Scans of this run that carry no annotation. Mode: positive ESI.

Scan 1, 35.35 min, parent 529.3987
- 86.008, 8
- 102.126, 24
- 103.105, 8
- 105.032, 18
- 127.149, 3
- 184.005, 100
- 184.970, 17
- 217.192, 4
- 369.380, 29
- 474.299, 18
- 495.300, 4
- 512.356, 34

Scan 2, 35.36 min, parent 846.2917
- 91.044, 23
- 104.127, 18
- 148.995, 25
- 166.868, 20
- 167.182, 20
- 183.922, 100
- 200.181, 17
- 221.021, 50
- 222.064, 48
- 223.191, 38
- 225.070, 55
- 226.164, 28
- 227.075, 30
- 239.044, 86
- 240.060, 39
- 298.120, 17
- 299.262, 44
- 300.144, 16
- 301.334, 26
- 371.175, 19
- 597.636, 19
- 831.354, 16

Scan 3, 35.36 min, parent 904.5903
- 86.061, 20
- 91.035, 10
- 104.074, 8
- 147.044, 9
- 148.965, 26
- 167.003, 10
- 184.082, 100
- 221.113, 49
- 222.039, 17
- 225.008, 55
- 225.965, 13
- 239.027, 49
- 240.103, 29
- 281.987, 11
- 295.130, 17
- 296.128, 9
- 298.996, 23
- 305.897, 17
- 341.218, 10
- 627.587, 57
- 782.697, 7
- 904.586, 33

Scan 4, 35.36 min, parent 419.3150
- 57.059, 81
- 71.083, 100
- 72.038, 25
- 81.064, 18
- 85.110, 29
- 86.057, 19
- 95.132, 13
- 96.986, 10
- 99.002, 17
- 118.982, 11
- 121.067, 18
- 125.100, 19
- 137.082, 12
- 138.109, 11
- 149.061, 80
- 150.017, 54
- 151.058, 28
- 171.217, 83
- 172.215, 99
- 379.187, 13
- 386.386, 15
- 403.138, 21

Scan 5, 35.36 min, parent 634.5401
- 95.022, 4
- 252.240, 7
- 253.199, 7
- 264.293, 74
- 265.229, 100
- 265.742, 5
- 266.280, 62
- 282.217, 11
- 283.240, 15
- 284.344, 9
- 337.218, 9
- 356.808, 5
- 384.737, 12
- 398.709, 5
- 399.424, 4
- 426.790, 6
- 440.840, 6
- 468.815, 9
- 510.959, 13
- 525.884, 5
- 552.963, 7
- 616.709, 28

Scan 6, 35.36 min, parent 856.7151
- 86.085, 6
- 146.836, 4
- 184.022, 100
- 184.893, 4
- 673.591, 24
- 761.412, 3
- 773.460, 5
- 773.796, 3
- 797.627, 5
- 856.709, 16

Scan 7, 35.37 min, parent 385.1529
- 72.975, 12
- 74.047, 11
- 90.980, 23
- 123.019, 11
- 148.990, 22
- 150.991, 19
- 167.152, 14
- 221.130, 11
- 223.008, 28
- 225.041, 83
- 226.075, 38
- 227.049, 100
- 227.982, 9
- 229.144, 15
- 239.045, 28
- 241.023, 43
- 297.260, 18
- 298.196, 16
- 298.911, 17
- 331.028, 11
- 358.771, 53
- 369.350, 9

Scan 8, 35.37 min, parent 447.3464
- 56.960, 13
- 70.983, 10
- 72.024, 13
- 73.000, 11
- 73.971, 16
- 92.097, 14
- 132.914, 13
- 145.038, 9
- 148.999, 100
- 149.919, 32
- 166.905, 11
- 169.050, 9
- 171.188, 10
- 225.912, 10
- 227.138, 12
- 243.226, 9
- 353.152, 10
- 359.998, 13
- 360.303, 11
- 360.701, 11
- 362.041, 31
- 430.445, 9

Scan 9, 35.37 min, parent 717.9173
- 184.040, 100
- 358.782, 38
- 384.691, 33
- 386.910, 47
- 400.861, 35
- 401.819, 35
- 428.763, 80
- 443.848, 31
- 470.943, 75
- 484.752, 27
- 485.800, 37
- 496.123, 20
- 511.916, 19
- 512.997, 65
- 516.711, 38
- 523.848, 31
- 538.882, 17
- 544.805, 21
- 565.820, 24
- 566.872, 19
- 580.914, 63
- 607.911, 42

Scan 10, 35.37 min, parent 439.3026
- 56.990, 11
- 71.071, 4
- 102.086, 4
- 109.135, 3
- 327.064, 75
- 379.076, 6
- 379.416, 8
- 383.167, 100

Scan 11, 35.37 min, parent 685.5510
- 71.058, 6
- 90.961, 5
- 166.968, 4
- 184.049, 14
- 225.119, 7
- 240.099, 5
- 355.200, 9
- 356.234, 8
- 359.110, 12
- 360.128, 11
- 411.238, 9
- 412.339, 23
- 429.086, 9
- 430.098, 10
- 468.264, 7
- 534.069, 4
- 552.467, 7
- 552.775, 4
- 570.127, 6
- 570.557, 100
- 571.120, 12
- 621.645, 6

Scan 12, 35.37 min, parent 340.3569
- 54.951, 26
- 56.954, 100
- 69.074, 49
- 70.023, 27
- 81.062, 28
- 84.061, 23
- 88.073, 25
- 95.080, 29
- 97.091, 39
- 110.039, 25
- 111.090, 44
- 127.993, 21
- 136.117, 23
- 149.147, 27
- 165.164, 23
- 182.136, 59
- 209.212, 56
- 210.136, 52
- 227.080, 47
- 249.136, 38
- 277.315, 36
- 322.086, 23

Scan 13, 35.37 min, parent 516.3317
- 74.070, 11
- 85.077, 31
- 100.068, 11
- 108.884, 7
- 119.076, 100
- 127.010, 21
- 133.009, 11
- 155.055, 20
- 167.151, 9
- 226.009, 8
- 284.725, 22
- 303.218, 7
- 327.228, 57
- 355.265, 87
- 404.206, 11
- 415.135, 24
- 445.302, 14
- 458.033, 7
- 475.004, 7
- 480.249, 7
- 498.467, 16
- 499.383, 9

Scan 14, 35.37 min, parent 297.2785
- 57.003, 43
- 69.019, 31
- 72.986, 21
- 81.092, 21
- 91.009, 33
- 93.040, 9
- 95.035, 14
- 97.132, 20
- 109.128, 11
- 111.021, 9
- 121.106, 12
- 133.119, 11
- 139.087, 9
- 148.949, 9
- 198.996, 12
- 225.019, 30
- 225.984, 16
- 227.057, 100
- 228.897, 11
- 279.322, 7
- 280.938, 9
- 283.017, 18

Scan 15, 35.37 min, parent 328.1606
- 56.994, 8
- 68.976, 6
- 71.013, 10
- 73.027, 9
- 81.107, 5
- 85.106, 6
- 91.111, 4
- 95.119, 6
- 98.996, 24
- 153.003, 5
- 153.921, 7
- 221.044, 83
- 225.066, 27
- 227.044, 4
- 228.833, 4
- 230.002, 4
- 233.106, 6
- 234.090, 11
- 239.025, 100
- 251.934, 5
- 285.979, 7
- 310.142, 5

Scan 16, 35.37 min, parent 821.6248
- 86.114, 8
- 146.997, 6
- 184.106, 100
- 185.125, 11
- 638.636, 23
- 761.366, 6
- 762.702, 19
- 773.408, 4

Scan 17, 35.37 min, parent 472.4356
- 56.891, 12
- 67.037, 16
- 70.886, 19
- 74.106, 39
- 84.043, 11
- 88.044, 37
- 102.003, 36
- 127.036, 12
- 193.064, 11
- 209.094, 14
- 213.160, 42
- 231.074, 100
- 236.877, 13
- 304.143, 13
- 317.105, 12
- 360.216, 13
- 368.020, 14
- 383.074, 14
- 384.732, 19
- 401.267, 14
- 402.656, 15
- 430.317, 16

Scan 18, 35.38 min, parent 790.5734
- 86.061, 6
- 184.085, 100
- 185.092, 24
- 186.093, 13
- 607.621, 3
- 731.490, 6

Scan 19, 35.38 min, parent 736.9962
- 81.110, 37
- 184.044, 30
- 228.935, 25
- 384.662, 24
- 437.230, 34
- 439.472, 100
- 441.782, 22
- 463.287, 69
- 463.788, 38
- 465.303, 29
- 468.703, 18
- 469.092, 36
- 491.403, 22
- 511.069, 18
- 547.699, 18
- 549.535, 46
- 553.158, 20
- 575.675, 29
- 584.813, 25
- 603.671, 27
- 619.960, 53
- 658.997, 84

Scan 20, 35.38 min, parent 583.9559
- 123.067, 4
- 202.103, 6
- 216.094, 4
- 356.233, 3
- 382.896, 5
- 383.696, 100
- 397.674, 6
- 399.285, 5
- 399.867, 7
- 411.892, 4
- 424.985, 10
- 425.865, 91
- 427.016, 3
- 440.943, 6
- 441.914, 5
- 467.792, 41
- 468.152, 14
- 476.915, 3
- 482.763, 9
- 509.998, 39
- 552.002, 21

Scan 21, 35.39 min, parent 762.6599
- 86.058, 3
- 184.049, 100
- 185.050, 23
- 186.038, 12
- 463.322, 5
- 465.389, 4
- 601.571, 3

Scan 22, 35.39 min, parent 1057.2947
- 149.029, 27
- 167.030, 38
- 168.998, 21
- 221.119, 26
- 221.901, 21
- 225.067, 21
- 227.126, 36
- 239.152, 44
- 241.045, 29
- 285.028, 21
- 285.929, 25
- 287.222, 27
- 299.262, 80
- 300.023, 62
- 300.899, 38
- 301.227, 27
- 355.116, 23
- 356.129, 25
- 357.010, 100
- 357.899, 41
- 359.028, 27
- 361.029, 39

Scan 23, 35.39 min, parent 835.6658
- 86.083, 9
- 146.917, 4
- 184.095, 100
- 185.084, 13
- 652.625, 53
- 776.614, 25

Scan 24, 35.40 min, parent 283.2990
- 54.950, 11
- 56.995, 5
- 69.022, 4
- 83.046, 3
- 88.083, 35
- 142.033, 100

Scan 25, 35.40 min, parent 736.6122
- 95.060, 11
- 184.066, 100
- 185.028, 36
- 186.008, 13
- 229.024, 31
- 437.264, 69
- 439.257, 43
- 449.253, 24
- 463.351, 75
- 465.354, 28
- 467.403, 11
- 491.457, 11
- 495.407, 31
- 521.564, 15
- 549.538, 21
- 551.195, 12
- 575.484, 33
- 575.968, 12
- 603.372, 11
- 607.257, 13
- 607.608, 15
- 663.484, 18

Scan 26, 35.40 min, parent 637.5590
- 80.991, 7
- 264.172, 35
- 265.275, 28
- 266.151, 6
- 282.292, 8
- 337.037, 16
- 338.149, 15
- 339.196, 12
- 357.772, 12
- 392.947, 10
- 401.838, 9
- 429.850, 8
- 485.912, 8
- 500.060, 8
- 525.207, 57
- 525.890, 6
- 581.306, 82
- 581.753, 16
- 601.790, 7
- 602.506, 24
- 619.636, 7
- 637.561, 100

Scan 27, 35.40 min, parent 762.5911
- 86.069, 5
- 184.063, 100
- 185.059, 25
- 186.061, 12
- 465.440, 3

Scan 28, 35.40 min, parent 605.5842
- 68.918, 4
- 71.035, 5
- 81.083, 5
- 85.110, 4
- 109.095, 5
- 111.031, 4
- 123.036, 4
- 135.038, 4
- 225.112, 4
- 264.250, 13
- 265.223, 9
- 299.321, 89
- 300.202, 3
- 346.367, 100
- 570.614, 87
- 587.467, 4

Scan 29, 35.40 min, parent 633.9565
- 252.254, 10
- 253.266, 7
- 264.256, 100
- 265.271, 81
- 282.320, 19
- 283.257, 14
- 383.827, 10
- 384.739, 6
- 398.840, 3
- 425.760, 9
- 427.127, 3
- 467.853, 12
- 482.719, 4
- 483.030, 3
- 509.900, 12
- 510.873, 4
- 524.961, 5
- 551.987, 16
- 615.642, 5

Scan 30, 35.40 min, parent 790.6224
- 86.108, 6
- 184.075, 100
- 185.058, 24
- 186.038, 12
- 731.599, 4
- 790.633, 10

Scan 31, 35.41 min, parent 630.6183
- 252.167, 9
- 261.833, 3
- 262.173, 72
- 264.257, 100
- 279.948, 4
- 280.260, 4
- 284.306, 3
- 368.402, 4
- 380.789, 3
- 398.863, 6
- 483.039, 5
- 495.321, 3
- 602.637, 4
- 612.726, 18

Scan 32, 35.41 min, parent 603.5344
- 67.021, 31
- 69.026, 52
- 70.997, 25
- 81.041, 100
- 85.023, 14
- 95.063, 52
- 109.077, 29
- 111.083, 32
- 121.046, 27
- 135.066, 30
- 137.113, 16
- 148.920, 24
- 252.112, 20
- 253.253, 19
- 263.101, 17
- 265.228, 40
- 400.061, 15
- 413.893, 27
- 470.904, 18
- 497.775, 15
- 512.931, 20
- 540.036, 22

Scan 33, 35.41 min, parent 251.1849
- 58.984, 100
- 59.956, 43
- 95.988, 13
- 99.016, 19
- 101.025, 28
- 107.144, 15
- 121.061, 20
- 133.000, 13
- 148.840, 13
- 149.926, 26
- 150.825, 15
- 152.052, 15
- 166.090, 11
- 192.119, 13
- 196.110, 57
- 206.058, 33
- 206.943, 13
- 210.033, 11
- 224.077, 31
- 234.013, 46
- 234.962, 27
- 235.289, 64

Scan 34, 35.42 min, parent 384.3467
- 56.978, 9
- 58.896, 15
- 71.047, 5
- 81.077, 5
- 95.032, 4
- 102.092, 5
- 117.088, 5
- 123.166, 5
- 143.078, 4
- 155.165, 3
- 193.155, 5
- 202.034, 6
- 247.283, 4
- 303.333, 4
- 324.129, 4
- 328.081, 15
- 356.693, 100

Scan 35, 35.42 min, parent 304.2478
- 57.037, 4
- 69.065, 39
- 70.996, 3
- 80.961, 5
- 83.066, 6
- 84.991, 3
- 88.025, 3
- 95.004, 4
- 99.058, 11
- 111.134, 100
- 113.117, 15
- 116.975, 3
- 123.087, 3
- 147.102, 4
- 159.129, 4
- 199.130, 7
- 215.061, 4
- 244.030, 3
- 258.063, 3
- 262.087, 3
- 276.109, 4
- 286.018, 8

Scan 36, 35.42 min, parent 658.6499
- 81.010, 7
- 133.073, 7
- 262.130, 10
- 264.267, 19
- 278.100, 8
- 290.319, 100
- 292.337, 15
- 308.321, 8
- 408.859, 5
- 450.669, 13
- 451.140, 6
- 469.111, 5
- 492.690, 6
- 507.851, 34
- 511.062, 5
- 511.701, 6
- 521.979, 5
- 532.984, 7
- 534.965, 27
- 616.863, 15
- 619.841, 7
- 640.551, 9

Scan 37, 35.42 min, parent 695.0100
- 73.002, 12
- 91.054, 8
- 149.042, 23
- 166.994, 27
- 221.116, 60
- 224.993, 79
- 226.945, 9
- 238.974, 100
- 280.934, 9
- 295.099, 54
- 299.050, 65
- 312.889, 9
- 313.264, 7
- 354.934, 7
- 369.112, 41
- 429.743, 8
- 471.774, 6
- 513.903, 10
- 555.908, 17
- 556.250, 11
- 588.017, 6
- 634.007, 10

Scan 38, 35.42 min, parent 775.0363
- 184.079, 32
- 221.000, 7
- 221.925, 8
- 314.316, 100
- 355.839, 10
- 383.963, 9
- 398.890, 7
- 425.019, 8
- 425.831, 39
- 441.905, 12
- 467.845, 41
- 482.781, 20
- 509.932, 49
- 513.886, 30
- 515.012, 8
- 541.994, 23
- 550.978, 8
- 551.976, 13
- 577.928, 28
- 590.971, 9
- 605.086, 24
- 715.124, 24

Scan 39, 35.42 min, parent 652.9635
- 266.117, 10
- 285.350, 7
- 298.173, 8
- 299.275, 11
- 357.775, 8
- 384.696, 8
- 385.782, 24
- 400.675, 11
- 427.492, 7
- 427.883, 19
- 441.807, 10
- 442.763, 11
- 469.798, 32
- 484.732, 19
- 511.911, 52
- 526.861, 41
- 554.017, 77
- 581.270, 21
- 585.938, 21
- 617.681, 12
- 635.259, 8
- 635.710, 100

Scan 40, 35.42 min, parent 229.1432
- 54.956, 54
- 56.984, 27
- 66.989, 11
- 69.072, 100
- 71.042, 17
- 72.984, 11
- 81.013, 27
- 83.011, 33
- 85.110, 15
- 88.091, 55
- 95.083, 24
- 105.007, 27
- 108.064, 57
- 109.126, 23
- 113.991, 72
- 114.981, 40
- 141.063, 15
- 141.913, 13
- 147.022, 11
- 151.031, 44
- 173.070, 14
- 187.111, 11

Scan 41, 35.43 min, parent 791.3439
- 86.032, 5
- 146.914, 4
- 184.124, 100
- 314.322, 20
- 315.376, 29
- 651.533, 6
- 733.525, 5
- 762.576, 3
- 775.304, 11

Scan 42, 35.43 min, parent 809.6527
- 146.942, 7
- 184.103, 100
- 185.073, 11
- 604.524, 4
- 626.568, 17
- 750.574, 14

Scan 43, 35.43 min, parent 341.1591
- 56.963, 18
- 71.063, 14
- 73.023, 94
- 74.919, 5
- 80.984, 7
- 83.098, 7
- 85.111, 6
- 91.055, 93
- 92.983, 4
- 95.026, 10
- 99.049, 100
- 111.048, 3
- 121.071, 3
- 123.105, 5
- 134.987, 4
- 136.898, 3
- 229.247, 4
- 281.208, 3
- 285.229, 6
- 322.921, 3
- 324.890, 30
- 325.356, 7

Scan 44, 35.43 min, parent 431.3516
- 57.017, 31
- 70.979, 18
- 73.020, 19
- 82.881, 13
- 86.030, 10
- 91.080, 24
- 95.014, 20
- 133.153, 16
- 148.967, 21
- 150.982, 23
- 165.128, 40
- 166.015, 30
- 167.031, 100
- 190.936, 14
- 192.985, 20
- 217.157, 12
- 327.031, 19
- 360.092, 12
- 360.658, 40
- 361.090, 57
- 385.304, 12
- 413.398, 12

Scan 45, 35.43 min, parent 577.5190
- 66.964, 31
- 69.034, 52
- 71.031, 61
- 81.068, 75
- 83.107, 80
- 85.088, 48
- 95.064, 100
- 97.121, 67
- 109.141, 51
- 111.084, 30
- 121.069, 38
- 123.155, 24
- 134.954, 26
- 137.128, 25
- 239.203, 17
- 265.033, 29
- 313.219, 12
- 401.778, 13
- 503.419, 15
- 517.842, 16
- 541.359, 10
- 563.810, 10

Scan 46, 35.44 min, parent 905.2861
- 91.016, 8
- 149.020, 33
- 166.986, 30
- 168.083, 7
- 184.069, 8
- 221.032, 74
- 222.078, 21
- 223.229, 10
- 224.994, 83
- 226.038, 21
- 226.965, 34
- 238.282, 7
- 239.013, 100
- 239.977, 25
- 240.962, 25
- 294.944, 19
- 296.105, 13
- 297.163, 12
- 299.044, 56
- 299.931, 16
- 300.909, 16
- 355.977, 6

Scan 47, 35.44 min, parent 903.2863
- 90.997, 5
- 149.002, 37
- 167.057, 28
- 184.189, 3
- 221.143, 76
- 225.026, 91
- 227.026, 19
- 238.106, 5
- 239.035, 100
- 281.049, 19
- 284.829, 6
- 295.072, 24
- 299.085, 63
- 354.892, 3
- 355.326, 5
- 358.951, 6
- 369.060, 16

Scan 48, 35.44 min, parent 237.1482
- 55.004, 47
- 57.077, 61
- 58.913, 76
- 68.980, 50
- 81.027, 61
- 83.038, 29
- 93.016, 38
- 95.068, 72
- 96.019, 31
- 97.097, 25
- 104.938, 26
- 107.065, 54
- 109.073, 32
- 121.108, 56
- 135.095, 37
- 137.029, 28
- 141.001, 26
- 149.060, 35
- 181.056, 31
- 191.089, 26
- 219.199, 28
- 219.990, 100

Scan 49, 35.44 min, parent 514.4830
- 71.046, 4
- 85.028, 5
- 88.089, 100
- 100.082, 14
- 356.987, 13
- 370.919, 4
- 371.911, 4
- 374.384, 6
- 384.936, 11
- 398.766, 4
- 399.684, 7
- 401.855, 4
- 415.437, 4
- 426.752, 6
- 441.715, 3
- 443.337, 6
- 450.238, 3
- 458.233, 5
- 496.591, 3

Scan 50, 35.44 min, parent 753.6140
- 86.108, 3
- 184.070, 100
- 184.985, 28
- 186.045, 11
- 570.657, 6

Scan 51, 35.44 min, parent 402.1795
- 72.975, 11
- 91.039, 11
- 99.069, 100
- 100.061, 30
- 128.974, 13
- 148.986, 22
- 149.981, 13
- 166.944, 17
- 168.001, 15
- 171.102, 31
- 185.039, 13
- 221.178, 30
- 222.052, 46
- 225.061, 72
- 226.021, 83
- 227.031, 12
- 239.134, 39
- 240.083, 44
- 295.134, 24
- 296.134, 79
- 300.006, 33
- 314.164, 22

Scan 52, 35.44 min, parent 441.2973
- 56.941, 6
- 69.007, 4
- 83.027, 6
- 95.112, 5
- 99.076, 100
- 102.046, 5
- 109.075, 9
- 111.060, 4
- 123.122, 6
- 127.104, 4
- 134.971, 4
- 152.917, 8
- 159.021, 15
- 181.151, 9
- 203.137, 4
- 265.310, 5
- 315.245, 7
- 329.069, 5
- 341.396, 5
- 352.099, 28
- 381.299, 22
- 385.203, 10

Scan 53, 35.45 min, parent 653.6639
- 264.298, 8
- 266.169, 4
- 281.227, 3
- 284.314, 5
- 285.187, 6
- 298.320, 7
- 340.133, 4
- 355.306, 3
- 357.663, 3
- 369.357, 3
- 384.718, 6
- 385.827, 8
- 427.807, 10
- 442.755, 4
- 469.839, 9
- 485.114, 5
- 511.984, 15
- 526.980, 12
- 553.905, 20
- 585.927, 8
- 617.784, 5
- 635.736, 100

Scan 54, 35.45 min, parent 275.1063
- 57.059, 9
- 81.098, 8
- 85.120, 11
- 92.987, 8
- 95.120, 14
- 105.011, 100
- 107.119, 13
- 111.067, 12
- 123.010, 27
- 135.145, 11
- 144.983, 9
- 149.037, 15
- 151.102, 8
- 161.035, 8
- 163.030, 11
- 165.151, 12
- 175.163, 13
- 197.058, 57
- 201.119, 15
- 215.014, 9
- 217.053, 8
- 257.159, 41

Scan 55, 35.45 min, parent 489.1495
- 75.041, 8
- 90.981, 9
- 105.031, 100
- 119.036, 33
- 119.978, 8
- 123.094, 52
- 137.124, 10
- 167.199, 12
- 175.074, 8
- 202.123, 13
- 225.098, 8
- 227.109, 8
- 234.188, 8
- 328.190, 14
- 358.961, 8
- 377.140, 26
- 400.863, 34
- 411.105, 86
- 412.249, 10
- 418.985, 46
- 433.194, 24
- 471.207, 13

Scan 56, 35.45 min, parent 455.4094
- 71.072, 11
- 81.071, 7
- 83.091, 13
- 95.113, 9
- 97.107, 7
- 109.085, 6
- 125.093, 9
- 149.124, 18
- 167.154, 16
- 175.137, 7
- 213.091, 14
- 231.106, 100
- 233.124, 6
- 285.270, 7
- 356.044, 7
- 357.965, 15
- 383.443, 6
- 385.869, 12
- 413.772, 11
- 420.109, 7
- 437.278, 10
- 437.842, 6

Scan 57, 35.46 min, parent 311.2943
- 56.987, 19
- 58.940, 3
- 68.987, 7
- 71.082, 8
- 72.945, 22
- 81.035, 6
- 83.048, 9
- 85.050, 5
- 90.982, 22
- 95.090, 6
- 97.087, 5
- 109.085, 5
- 111.139, 5
- 121.056, 4
- 137.016, 5
- 221.025, 74
- 223.041, 3
- 224.996, 46
- 227.013, 6
- 239.010, 100
- 293.162, 3

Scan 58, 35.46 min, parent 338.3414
- 56.979, 100
- 69.018, 51
- 70.944, 30
- 82.963, 34
- 88.031, 36
- 97.104, 26
- 100.110, 82
- 102.025, 29
- 110.094, 28
- 110.999, 29
- 165.041, 28
- 189.152, 25
- 210.142, 55
- 213.166, 39
- 220.977, 25
- 227.262, 59
- 249.216, 39
- 276.923, 54
- 283.153, 29
- 284.268, 27
- 323.183, 27
- 326.195, 23

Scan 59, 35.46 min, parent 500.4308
- 74.036, 100
- 74.991, 21
- 84.096, 7
- 102.053, 21
- 122.887, 6
- 158.899, 9
- 183.992, 8
- 185.160, 12
- 202.186, 37
- 203.136, 16
- 265.277, 9
- 285.130, 23
- 286.690, 6
- 335.199, 11
- 385.375, 8
- 389.304, 9
- 409.206, 6
- 425.693, 11
- 427.226, 8
- 445.056, 7
- 445.511, 10
- 483.245, 10

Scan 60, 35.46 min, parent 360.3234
- 57.078, 39
- 70.965, 13
- 81.084, 33
- 82.984, 15
- 97.007, 12
- 99.059, 37
- 100.060, 24
- 105.033, 18
- 107.075, 12
- 123.044, 15
- 129.030, 100
- 137.012, 18
- 143.109, 20
- 163.031, 15
- 184.125, 25
- 185.214, 38
- 189.008, 13
- 225.239, 17
- 263.154, 26
- 301.346, 20
- 319.303, 12
- 343.294, 29

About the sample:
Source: Homo sapiens
MS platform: Orbitrap Eclipse
Method: MS/MS in quadrupole linear ion trap
Material: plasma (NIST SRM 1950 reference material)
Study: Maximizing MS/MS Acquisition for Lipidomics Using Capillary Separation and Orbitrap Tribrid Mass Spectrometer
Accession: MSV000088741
